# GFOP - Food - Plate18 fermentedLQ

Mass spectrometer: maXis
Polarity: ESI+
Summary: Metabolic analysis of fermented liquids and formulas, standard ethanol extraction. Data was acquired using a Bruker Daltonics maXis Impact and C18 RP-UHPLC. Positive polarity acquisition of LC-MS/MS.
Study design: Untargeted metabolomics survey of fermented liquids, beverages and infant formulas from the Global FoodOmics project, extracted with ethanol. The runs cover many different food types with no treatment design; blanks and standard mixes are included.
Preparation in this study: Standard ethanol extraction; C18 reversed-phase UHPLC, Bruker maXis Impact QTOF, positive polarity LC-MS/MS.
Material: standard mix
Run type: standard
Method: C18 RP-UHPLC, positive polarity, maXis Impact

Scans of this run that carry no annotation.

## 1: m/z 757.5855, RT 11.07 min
strong (>30%): 757.584
medium (5-30%): 337.237 617.477 754.572 755.576
weak (<5%): 195.104 283.266 284.268 285.271 307.264 309.275 319.222 333.201 338.240 463.300 464.312 475.342 477.285 583.476 591.493 613.438 614.450 615.476 618.476 619.480 754.514 755.024 756.028

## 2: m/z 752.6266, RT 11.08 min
strong (>30%): 283.264
medium (5-30%): 255.232 284.267 307.264 333.199 337.233 613.450 617.473 749.542 750.490 752.616
weak (<5%): 175.152 227.091 263.238 279.235 293.215 335.225 443.352 463.302 583.462 614.445 615.465 616.473 749.012 749.635 750.157 750.648

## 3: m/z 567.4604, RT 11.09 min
strong (>30%): 567.460
medium (5-30%): 282.282 564.612 565.484 565.614
weak (<5%): 281.295 283.280 299.293 310.309 564.387 565.375 565.420

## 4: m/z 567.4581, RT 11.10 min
strong (>30%): 567.460
medium (5-30%): 237.079 282.277 310.310 564.604 565.480
weak (<5%): 238.079 299.310 311.315 312.321 565.329 565.608

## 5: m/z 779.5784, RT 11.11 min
strong (>30%): 779.574
medium (5-30%): 245.225 263.239 269.095 279.229 299.060 307.265 309.278 333.203 334.203 355.071 356.076 359.029 371.101 613.446 614.447 667.486 775.582 776.526 777.015 777.545 777.593
weak (<5%): 167.145 177.111 285.011 300.065 337.243 777.667

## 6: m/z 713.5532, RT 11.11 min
strong (>30%): 713.554
weak (<5%): 255.230 261.224 263.231 283.260 284.263 307.268 309.280 321.250 433.263 453.317 710.470 710.986 711.025 711.386 711.432 711.487 711.554 711.988

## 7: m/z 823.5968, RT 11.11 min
strong (>30%): 823.597
medium (5-30%): 281.245 299.111 307.265 308.270 309.277 411.196 657.522 805.580 819.588 820.562 821.039 821.505 821.602 822.043
weak (<5%): 191.109 227.088 311.291

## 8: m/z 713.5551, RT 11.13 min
strong (>30%): 713.554
weak (<5%): 279.234 283.265 284.267 307.259 310.285 311.299 435.283 457.315 710.475 710.584 711.505 712.001

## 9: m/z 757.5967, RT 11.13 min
strong (>30%): 755.578 757.594
medium (5-30%): 307.264 309.285 337.236 617.477 618.479 754.565 755.456
weak (<5%): 167.144 173.155 195.097 195.125 333.200 335.214 338.235 371.227 475.343 476.349 479.304 583.475 615.457 619.487 754.504 754.823 755.007 756.016

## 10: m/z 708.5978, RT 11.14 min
strong (>30%): 283.263
medium (5-30%): 255.231 284.267 708.597
weak (<5%): 83.087 95.087 177.117 285.269 307.265 310.313 705.521 705.604 706.482 706.569 706.634

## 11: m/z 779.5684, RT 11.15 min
strong (>30%): 309.281 779.579
medium (5-30%): 123.119 255.083 263.235 279.236 307.266 310.282 333.203 337.237 355.070 501.361 613.445 776.532 777.007 777.541 777.586 777.653
weak (<5%): 133.086 139.114 245.228 269.107 281.250 311.303 479.305 617.465 776.018

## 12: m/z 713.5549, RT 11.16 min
strong (>30%): 713.555
medium (5-30%): 309.281 710.472 711.420 711.510 711.579
weak (<5%): 133.083 283.262 307.262 319.232 425.214 710.555 711.015 711.990

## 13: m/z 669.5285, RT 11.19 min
strong (>30%): 669.528
weak (<5%): 171.021 283.264 284.265 285.273 307.262 311.294 666.577 666.974 667.412 667.515 667.554

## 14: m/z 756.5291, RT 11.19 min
strong (>30%): 756.526
medium (5-30%): 299.066 307.264 309.281 337.235 355.072 601.479 617.475 752.998 753.507 753.582 754.510
weak (<5%): 173.153 223.060 245.232 293.214 457.327 477.284 615.383 615.460 618.477 753.983 754.042 754.626

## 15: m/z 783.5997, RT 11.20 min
strong (>30%): 780.586 781.526 781.587 783.607
medium (5-30%): 307.265 333.201 337.234 617.478 618.479 779.591 780.502 781.022 782.026
weak (<5%): 245.233 293.213 308.271 349.202 470.352

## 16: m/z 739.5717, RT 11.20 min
strong (>30%): 739.570
medium (5-30%): 309.277 736.571 737.491 737.576 738.003
weak (<5%): 135.115 307.265 310.282 319.229 337.237 411.362 735.533 735.565 736.502 737.000 737.426

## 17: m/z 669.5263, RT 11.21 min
strong (>30%): 669.528
weak (<5%): 109.103 171.013 261.215 283.264 284.268 311.297 312.297 475.397 666.509 666.573 666.963 667.099 667.412 667.445 667.541 667.785

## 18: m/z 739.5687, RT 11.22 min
strong (>30%): 739.570
medium (5-30%): 307.263 735.589 736.492 736.575 737.496 737.582 737.999
weak (<5%): 95.087 153.125 601.491 736.018 736.698 737.675

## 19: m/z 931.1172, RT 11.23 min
strong (>30%): 931.119
medium (5-30%): 307.263 927.652 928.649 929.142
weak (<5%): 87.045 99.085 117.091 133.087 157.121 200.121 321.245 351.290 417.242 475.285 476.298 533.329 591.360 649.415 650.418 707.460 765.488 766.524 823.522 849.043 928.122 929.095 929.262

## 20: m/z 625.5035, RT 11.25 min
strong (>30%): 622.029 625.502
medium (5-30%): 540.006 623.032
weak (<5%): 289.942 331.953 351.962 393.970 413.982 415.973 455.987 457.982 475.994 477.986 478.990 541.009 558.018 622.518 623.377 623.458 623.525

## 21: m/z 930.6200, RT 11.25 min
strong (>30%): 930.617
medium (5-30%): 307.263 649.409 707.452 927.596 927.654 928.094 928.613 928.644 929.107
weak (<5%): 87.043 133.087 157.124 200.119 233.179 293.213 308.270 417.251 533.330 534.326 591.377 765.503 823.545 847.554 926.629 927.119 927.394 928.731

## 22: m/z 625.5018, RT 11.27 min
strong (>30%): 622.029 625.502
medium (5-30%): 477.989 540.007 558.021 623.033
weak (<5%): 289.942 331.954 333.950 351.961 373.964 391.981 393.969 413.977 415.977 455.991 457.984 475.994 541.010 559.011 621.885 622.508 622.541 623.379 623.522

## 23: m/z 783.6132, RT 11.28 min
strong (>30%): 781.593 783.610
medium (5-30%): 307.262 337.235 617.475 780.517 780.609 781.028 781.528 782.021
weak (<5%): 124.086 221.115 308.267 319.223 338.241 469.359 501.350 583.460 615.455 618.483 781.449

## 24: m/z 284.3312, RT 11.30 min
strong (>30%): 284.330
medium (5-30%): 115.965 133.976 148.960 210.883 228.894 230.891 233.902 235.893 246.901 251.908 256.889
weak (<5%): 150.952

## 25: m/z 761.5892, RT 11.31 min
strong (>30%): 759.507 761.588
medium (5-30%): 223.063 299.061 307.260 355.068 371.102 477.282 758.599 759.002 759.576 760.012
weak (<5%): 133.088 225.049 263.236 285.010 300.060 356.073 372.096 373.102 478.289 479.350 757.605 759.159 759.364 759.849

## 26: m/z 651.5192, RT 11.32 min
strong (>30%): 651.519
medium (5-30%): 648.443 649.541
weak (<5%): 264.269 394.410 648.104 648.526 648.765 649.105 649.436

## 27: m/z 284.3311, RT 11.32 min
strong (>30%): 284.331
medium (5-30%): 115.964 116.971 118.967 133.974 148.963 210.883 212.877 228.895 233.901 235.894 238.881 246.904 248.904 251.906 253.905 256.890

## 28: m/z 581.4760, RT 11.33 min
strong (>30%): 581.475
medium (5-30%): 579.497
weak (<5%): 133.085 578.486 578.662 579.352 579.660

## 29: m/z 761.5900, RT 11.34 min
strong (>30%): 307.262 477.283 759.514 760.013
medium (5-30%): 95.084 308.270 478.285 758.495 758.592 759.005 759.435 759.838

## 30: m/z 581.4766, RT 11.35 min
strong (>30%): 581.476
medium (5-30%): 579.495
weak (<5%): 578.496 578.665 579.290 579.363 579.661
